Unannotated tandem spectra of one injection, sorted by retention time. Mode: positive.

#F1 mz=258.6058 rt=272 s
# m/z|RA [%]
95.051|5
105.035|100
106.039|9
160.993|8
163.077|38
164.080|6
179.004|21
197.014|40
215.025|55
216.030|6

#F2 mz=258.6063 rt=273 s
# m/z|RA [%]
95.051|5
105.035|100
106.038|9
160.994|11
163.077|31
179.004|22
197.014|44
215.025|66
216.029|7
233.035|5

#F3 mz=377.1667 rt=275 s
# m/z|RA [%]
105.036|31
160.991|9
179.004|24
197.015|36
197.085|7
209.070|15
215.026|64
258.105|100
295.089|26
313.100|24

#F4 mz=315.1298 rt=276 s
# m/z|RA [%]
85.030|4
105.035|35
106.039|2
149.061|100
150.065|9
209.063|13

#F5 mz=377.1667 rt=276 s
# m/z|RA [%]
105.035|21
179.004|20
191.061|10
197.014|36
197.085|22
206.090|10
215.025|58
258.104|100
295.089|42
313.100|25

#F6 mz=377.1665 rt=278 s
# m/z|RA [%]
105.035|24
179.003|21
197.015|42
197.085|24
206.091|14
209.070|10
215.025|62
258.105|100
295.089|49
313.099|28

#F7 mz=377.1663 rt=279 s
# m/z|RA [%]
105.035|24
179.003|19
197.014|37
197.086|25
206.091|17
209.071|13
215.025|72
258.104|100
295.089|49
313.098|32

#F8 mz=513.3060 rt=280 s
# m/z|RA [%]
85.029|22
130.088|27
144.104|27
163.078|9
203.181|9
261.111|25
299.242|11
300.244|9
333.212|22
513.306|100

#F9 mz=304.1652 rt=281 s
# m/z|RA [%]
105.034|27
179.004|49
197.014|65
215.025|100
231.094|28
233.036|19
243.091|19
247.089|32
269.110|69
287.120|56

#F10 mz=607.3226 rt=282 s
# m/z|RA [%]
261.111|11
287.120|11
351.187|8
365.140|13
366.142|13
369.199|42
370.202|8
387.211|100
388.213|18
607.319|8

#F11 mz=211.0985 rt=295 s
# m/z|RA [%]
77.041|5
95.051|13
105.035|100
106.039|4
149.061|41
150.064|4
152.063|2

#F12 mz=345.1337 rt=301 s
# m/z|RA [%]
105.035|100
121.102|6
125.096|5
135.045|18
149.061|17
163.077|89
164.080|7
179.073|22
211.133|7
345.134|13

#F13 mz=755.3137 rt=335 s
# m/z|RA [%]
253.161|8
299.140|38
313.181|8
475.174|54
575.252|13
635.273|19
636.273|6
695.292|47
696.295|16
755.316|100

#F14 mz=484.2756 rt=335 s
# m/z|RA [%]
85.030|24
119.086|16
130.087|12
133.102|11
144.103|20
162.113|35
189.166|16
274.109|11
394.299|12
484.276|100

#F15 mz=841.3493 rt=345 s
# m/z|RA [%]
279.175|6
339.197|6
601.263|3
661.288|5
721.306|11
722.310|4
781.331|32
782.334|11
783.334|5
841.350|100

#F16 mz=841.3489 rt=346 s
# m/z|RA [%]
279.178|5
339.193|5
601.268|3
661.290|8
721.309|17
722.310|7
781.330|32
782.333|16
783.340|4
841.351|100

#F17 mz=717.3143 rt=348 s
# m/z|RA [%]
177.055|3
253.134|2
299.140|100
300.143|18
431.183|12
432.186|3
661.291|3

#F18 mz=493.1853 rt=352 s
# m/z|RA [%]
105.036|8
135.080|3
149.061|7
173.131|4
197.189|4
215.024|3
353.209|5
491.228|15
491.315|6
493.185|100

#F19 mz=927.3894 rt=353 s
# m/z|RA [%]
305.193|3
365.211|3
425.231|3
747.327|4
807.339|8
808.346|4
867.367|25
868.366|14
869.368|3
927.387|100

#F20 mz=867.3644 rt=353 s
# m/z|RA [%]
305.192|5
365.210|5
366.214|3
687.302|4
747.321|7
748.327|4
807.342|24
808.347|14
809.352|3
867.365|100

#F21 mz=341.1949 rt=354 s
# m/z|RA [%]
105.034|90
109.102|5
121.101|4
125.095|4
149.057|4
163.077|100
164.080|5
259.169|6
269.138|8
341.192|25

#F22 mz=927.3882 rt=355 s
# m/z|RA [%]
365.208|4
425.233|4
687.309|2
747.324|3
807.344|9
808.346|4
867.364|26
868.368|13
869.378|3
927.385|100

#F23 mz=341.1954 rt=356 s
# m/z|RA [%]
95.086|6
105.034|90
106.039|7
137.059|7
149.059|4
163.075|100
164.079|6
247.087|5
285.128|6
341.193|16

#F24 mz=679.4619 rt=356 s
# m/z|RA [%]
335.218|4
337.104|23
338.108|4
365.136|47
365.194|4
366.139|11
367.210|12
368.214|2
677.444|5
679.462|100

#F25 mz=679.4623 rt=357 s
# m/z|RA [%]
335.223|3
337.105|20
338.109|3
365.137|33
366.141|8
367.140|2
367.209|8
368.212|2
677.444|6
679.463|100

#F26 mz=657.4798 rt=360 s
# m/z|RA [%]
149.059|6
227.128|7
334.096|6
337.104|53
338.109|100
339.111|99
340.114|52
341.116|8
469.046|6
619.226|10

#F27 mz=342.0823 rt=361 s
# m/z|RA [%]
105.034|100
106.037|7
149.060|64
150.984|19
163.075|14
168.994|7
195.011|11
212.985|15
239.000|21
283.027|22

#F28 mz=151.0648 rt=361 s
# m/z|RA [%]
77.040|26
78.043|3
95.050|32
96.053|4
105.035|100
106.039|17
149.060|19

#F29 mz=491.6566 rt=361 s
# m/z|RA [%]
105.034|39
149.060|57
215.023|10
285.065|8
334.097|100
335.100|13
371.081|12
389.091|9
475.107|28
476.110|8

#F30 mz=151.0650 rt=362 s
# m/z|RA [%]
77.040|26
78.043|3
95.050|34
96.053|4
105.036|100
106.038|17
149.060|18

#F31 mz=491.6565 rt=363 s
# m/z|RA [%]
105.034|40
149.060|62
215.023|10
285.065|9
334.097|100
335.099|13
371.080|13
389.091|9
475.107|28
476.112|7

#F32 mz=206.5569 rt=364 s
# m/z|RA [%]
77.039|12
95.050|19
105.035|100
106.038|7
117.004|9
150.986|16
160.991|30
179.002|59
184.006|6
197.012|80

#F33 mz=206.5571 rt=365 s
# m/z|RA [%]
77.040|22
95.051|28
105.035|100
106.037|9
117.001|9
150.982|7
160.991|24
165.994|6
179.002|35
197.012|62

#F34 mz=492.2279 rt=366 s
# m/z|RA [%]
105.034|41
149.060|64
215.023|9
285.063|10
334.097|100
335.099|11
371.081|12
389.092|8
475.107|30
476.109|8

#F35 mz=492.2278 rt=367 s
# m/z|RA [%]
105.034|36
149.060|61
150.062|7
197.012|8
215.022|10
285.063|9
334.097|100
335.101|9
371.082|13
475.108|27

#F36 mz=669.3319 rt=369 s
# m/z|RA [%]
353.080|11
353.201|13
355.217|15
371.211|48
372.217|13
373.226|100
374.230|22
389.221|18
391.237|34
669.331|20

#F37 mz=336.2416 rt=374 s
# m/z|RA [%]
105.034|100
106.036|9
149.059|84
150.064|23
179.001|20
197.012|43
215.022|53
247.082|12
267.052|19
285.065|16

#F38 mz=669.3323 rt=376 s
# m/z|RA [%]
233.070|13
337.105|35
339.249|8
355.216|30
369.193|9
371.210|26
373.226|100
374.230|25
391.236|39
669.328|22

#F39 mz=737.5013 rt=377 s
# m/z|RA [%]
184.073|52
185.076|2
421.244|1
674.314|1
734.327|4
734.568|3
735.324|1
735.478|1
735.572|2
737.503|100

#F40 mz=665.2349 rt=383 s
# m/z|RA [%]
337.104|79
338.107|15
351.120|100
352.122|20
353.127|4
371.208|8
407.053|4
625.343|3
643.354|3
663.424|8

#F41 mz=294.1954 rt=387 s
# m/z|RA [%]
112.026|7
131.001|39
149.011|42
167.021|21
179.143|9
223.048|14
239.130|8
257.142|32
275.152|100
276.156|15

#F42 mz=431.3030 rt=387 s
# m/z|RA [%]
112.029|42
131.001|33
149.012|49
167.023|31
203.111|59
223.048|52
275.153|100
294.195|77
331.178|61
349.188|56

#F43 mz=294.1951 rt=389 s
# m/z|RA [%]
130.999|28
149.011|40
149.133|9
167.021|28
179.142|9
223.049|11
239.131|10
257.143|22
275.153|100
276.156|21

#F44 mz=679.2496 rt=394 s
# m/z|RA [%]
337.103|100
338.107|17
339.109|3
365.134|64
366.139|14

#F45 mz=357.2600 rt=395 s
# m/z|RA [%]
105.033|92
106.036|3
149.060|3
163.075|100
164.079|7
355.278|4
357.260|97

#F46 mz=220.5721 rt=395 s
# m/z|RA [%]
77.040|8
95.048|15
105.034|72
117.000|6
150.984|7
160.991|13
179.001|30
197.012|69
215.021|100
216.025|6

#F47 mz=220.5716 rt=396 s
# m/z|RA [%]
77.040|17
95.049|14
105.034|95
117.000|7
131.001|10
150.985|12
168.993|13
179.000|40
197.011|76
215.021|100

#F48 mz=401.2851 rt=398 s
# m/z|RA [%]
85.027|8
105.035|10
127.039|5
144.099|5
163.075|9
197.010|4
215.018|5
398.326|4
399.313|9
401.285|100

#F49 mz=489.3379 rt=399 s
# m/z|RA [%]
105.032|6
163.074|6
197.009|6
401.167|16
419.176|24
420.177|5
437.184|18
486.272|6
487.315|13
489.337|100

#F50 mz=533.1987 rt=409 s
# m/z|RA [%]
105.033|100
149.058|14
163.074|100
215.021|14
301.108|32
362.125|79
399.108|60
503.136|83
504.140|28
521.144|40

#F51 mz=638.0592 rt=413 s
# m/z|RA [%]
89.060|67
133.086|100
144.076|57
166.090|38
177.111|63
247.204|65
337.203|87
355.215|74
407.203|44
451.227|42

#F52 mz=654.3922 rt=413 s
# m/z|RA [%]
89.060|17
133.085|25
144.075|12
177.110|14
247.203|13
337.102|40
652.043|27
652.375|30
652.710|15
654.384|100

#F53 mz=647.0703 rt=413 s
# m/z|RA [%]
89.060|50
121.063|33
133.085|100
177.110|54
247.204|50
291.229|26
337.102|83
407.202|23
451.229|25
495.252|22

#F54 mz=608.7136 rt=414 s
# m/z|RA [%]
89.061|61
121.065|31
133.087|100
144.078|33
166.092|25
177.113|48
247.207|53
407.206|35
451.233|34
605.428|37

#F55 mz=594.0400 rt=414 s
# m/z|RA [%]
89.061|74
121.065|45
133.087|100
144.078|36
177.113|59
247.207|65
291.234|34
407.206|42
451.232|44
495.258|35

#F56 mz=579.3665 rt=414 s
# m/z|RA [%]
89.061|76
121.065|35
133.086|100
144.078|32
177.113|57
247.207|51
291.234|32
407.204|37
451.234|41
495.260|34

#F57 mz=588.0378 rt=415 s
# m/z|RA [%]
89.061|59
121.065|46
124.082|27
133.087|100
165.092|24
177.113|45
247.207|46
291.233|29
407.208|32
451.231|36

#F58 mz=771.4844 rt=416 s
# m/z|RA [%]
89.062|7
133.088|13
144.080|5
166.093|5
177.115|8
247.210|9
291.237|8
768.468|6
768.976|6
771.477|100

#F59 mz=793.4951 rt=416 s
# m/z|RA [%]
89.062|6
133.088|13
144.080|5
177.115|6
247.209|7
291.236|5
790.480|5
790.991|6
791.502|5
793.490|100

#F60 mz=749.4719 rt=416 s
# m/z|RA [%]
89.062|7
133.088|13
144.079|4
166.093|3
177.115|7
247.210|7
291.236|7
746.454|6
746.960|6
749.463|100

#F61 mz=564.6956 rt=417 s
# m/z|RA [%]
89.062|37
121.067|37
133.088|52
177.114|21
247.210|31
451.237|21
561.406|87
561.498|100
562.411|48
562.501|78

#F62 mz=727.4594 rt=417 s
# m/z|RA [%]
89.062|7
121.067|4
133.089|13
144.080|3
177.116|6
247.211|8
291.238|6
724.444|7
724.946|6
727.453|100

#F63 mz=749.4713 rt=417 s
# m/z|RA [%]
89.062|6
133.089|12
144.080|3
177.115|6
247.211|7
291.238|6
746.457|6
746.963|6
747.466|3
749.466|100

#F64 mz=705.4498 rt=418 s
# m/z|RA [%]
89.062|55
121.068|32
133.089|100
144.080|28
177.116|52
247.211|60
291.238|52
365.143|92
702.430|64
702.932|56

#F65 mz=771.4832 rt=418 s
# m/z|RA [%]
89.062|6
133.088|12
144.080|4
166.094|4
177.115|7
247.211|7
291.237|6
768.470|6
768.979|7
771.480|100

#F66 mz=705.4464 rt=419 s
# m/z|RA [%]
89.063|5
133.089|10
144.081|4
177.116|5
247.212|6
291.239|5
365.145|12
702.432|8
702.936|6
705.441|100

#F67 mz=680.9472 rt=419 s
# m/z|RA [%]
89.063|29
121.068|18
133.089|55
144.081|19
177.116|30
247.212|35
291.238|28
337.113|41
365.145|100
366.148|17

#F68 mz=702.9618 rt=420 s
# m/z|RA [%]
89.063|58
121.068|28
133.090|100
144.081|31
166.094|24
177.117|50
247.212|71
291.239|51
365.145|68
407.215|24

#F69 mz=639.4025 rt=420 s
# m/z|RA [%]
89.063|6
121.068|4
133.089|9
177.116|4
247.211|5
291.239|4
636.390|10
636.891|6
637.391|3
639.399|100

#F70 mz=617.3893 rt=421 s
# m/z|RA [%]
89.063|5
121.067|4
133.089|8
247.211|5
478.001|5
540.018|14
558.031|5
614.376|11
614.877|7
617.386|100

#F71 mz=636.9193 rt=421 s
# m/z|RA [%]
89.062|60
121.067|47
133.089|100
144.080|31
166.094|27
177.116|42
247.211|68
291.239|41
337.112|40
451.240|32

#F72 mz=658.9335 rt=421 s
# m/z|RA [%]
89.063|48
121.067|34
133.089|100
144.081|27
166.094|27
177.116|46
247.212|51
291.238|50
365.143|78
451.242|23

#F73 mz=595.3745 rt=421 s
# m/z|RA [%]
89.063|4
121.068|4
133.089|8
177.116|4
247.211|5
313.161|4
592.363|11
592.864|7
593.364|5
595.371|100

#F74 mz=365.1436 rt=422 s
# m/z|RA [%]
105.037|7
243.104|8
257.155|3
275.160|14
293.170|4
365.145|100

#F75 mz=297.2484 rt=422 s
# m/z|RA [%]
81.073|18
93.072|12
95.088|36
107.088|10
109.104|19
133.104|9
135.120|15
155.146|22
169.126|100
279.237|9

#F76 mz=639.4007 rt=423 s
# m/z|RA [%]
89.063|5
121.068|3
133.089|10
177.116|5
247.211|5
291.237|4
636.388|10
636.889|6
637.392|3
639.398|100

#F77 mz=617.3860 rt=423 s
# m/z|RA [%]
133.088|8
319.231|16
393.978|6
476.006|7
477.999|12
540.017|30
558.028|11
614.374|9
614.875|7
617.384|100

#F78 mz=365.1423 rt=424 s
# m/z|RA [%]
105.038|7
149.059|3
215.029|4
243.105|10
275.158|5
365.142|100

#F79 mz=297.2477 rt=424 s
# m/z|RA [%]
81.072|22
93.073|11
95.088|27
109.103|25
155.146|12
169.126|39
169.162|41
183.141|100
184.145|11
251.241|21

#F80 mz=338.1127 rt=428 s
# m/z|RA [%]
105.036|39
149.014|32
167.024|18
174.075|49
215.026|22
255.094|28
273.111|37
285.180|22
303.191|81
338.113|100

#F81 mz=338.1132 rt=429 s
# m/z|RA [%]
105.035|13
174.075|22
273.108|15
296.265|14
303.187|39
338.112|100

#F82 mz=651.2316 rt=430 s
# m/z|RA [%]
337.110|100
337.187|3
338.114|19
339.223|3
355.199|8
357.238|4
369.178|6
649.411|2
649.461|10

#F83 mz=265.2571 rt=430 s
# m/z|RA [%]
81.072|44
83.088|33
93.072|54
95.088|100
97.104|35
107.088|61
109.104|55
121.102|50
135.119|65
247.245|40

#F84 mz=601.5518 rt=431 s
# m/z|RA [%]
139.114|11
149.135|10
153.130|12
167.146|11
181.162|10
247.246|42
265.257|74
266.261|15
283.268|100
284.271|20

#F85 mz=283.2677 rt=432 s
# m/z|RA [%]
81.073|54
83.088|79
93.072|70
95.088|79
97.067|52
97.103|63
107.088|86
121.103|91
135.119|100
149.135|71

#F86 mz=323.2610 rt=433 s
# m/z|RA [%]
107.088|11
131.005|13
135.119|12
149.015|16
149.134|13
247.246|15
285.178|30
303.189|100
304.192|20
321.201|13

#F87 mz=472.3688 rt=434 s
# m/z|RA [%]
149.014|30
217.131|55
223.052|39
285.177|26
303.189|100
322.231|86
339.226|34
357.237|41
359.218|35
377.227|30

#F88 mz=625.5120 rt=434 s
# m/z|RA [%]
322.232|7
323.261|15
324.264|3
325.241|7
476.000|3
477.997|5
540.015|11
558.023|4
622.039|100
623.042|25

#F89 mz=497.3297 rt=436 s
# m/z|RA [%]
89.063|6
133.088|8
196.113|6
303.190|5
335.195|4
347.243|4
494.319|18
494.820|6
495.324|10
497.327|100

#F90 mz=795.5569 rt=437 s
# m/z|RA [%]
133.088|1
264.270|1
518.501|1
792.613|1
793.490|1
795.557|100

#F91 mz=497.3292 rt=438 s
# m/z|RA [%]
89.062|8
133.088|7
177.112|5
261.114|3
335.194|3
443.341|5
494.322|15
494.822|9
495.327|5
497.328|100

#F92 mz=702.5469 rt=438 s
# m/z|RA [%]
85.104|14
89.062|48
133.088|100
177.115|56
184.077|12
221.142|13
365.141|16
685.521|28
699.437|11
702.549|45

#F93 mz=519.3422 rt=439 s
# m/z|RA [%]
89.061|5
133.089|8
144.080|3
177.116|5
333.197|2
516.331|13
516.834|10
517.327|5
517.381|13
519.341|100

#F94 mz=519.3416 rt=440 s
# m/z|RA [%]
89.062|9
133.089|8
144.078|2
166.092|3
177.115|3
516.333|15
516.835|13
517.333|7
517.379|26
519.342|100

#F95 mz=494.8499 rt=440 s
# m/z|RA [%]
89.062|58
133.089|100
144.079|42
177.115|60
233.071|19
251.077|22
277.101|24
333.197|22
481.269|19
492.303|22

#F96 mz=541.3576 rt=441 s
# m/z|RA [%]
89.062|5
133.087|10
177.115|4
221.141|2
377.216|2
487.364|3
538.346|10
538.848|8
539.351|5
541.354|100

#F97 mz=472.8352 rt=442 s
# m/z|RA [%]
85.103|23
89.061|100
133.088|64
177.115|49
207.059|19
251.085|26
261.117|19
277.096|34
450.293|24
471.292|19

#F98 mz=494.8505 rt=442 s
# m/z|RA [%]
85.104|32
89.062|89
133.089|100
166.089|20
177.116|67
188.108|20
277.104|22
311.193|20
333.196|36
493.330|49

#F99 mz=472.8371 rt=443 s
# m/z|RA [%]
89.061|99
117.092|18
133.088|100
177.114|72
251.080|31
261.111|35
318.211|21
333.193|27
375.208|23
471.300|27

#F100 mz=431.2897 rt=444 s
# m/z|RA [%]
89.062|5
207.055|4
251.084|4
277.098|4
406.270|4
428.277|28
428.780|25
429.327|100
429.787|3
431.285|22

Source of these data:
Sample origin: Homo sapiens
Acquired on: maXis
Preparation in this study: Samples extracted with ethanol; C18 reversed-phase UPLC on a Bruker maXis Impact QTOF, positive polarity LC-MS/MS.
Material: feces
Clinical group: healthy late preterm infant
Method: C18 RP-UPLC maXis Impact positive mode
Keywords: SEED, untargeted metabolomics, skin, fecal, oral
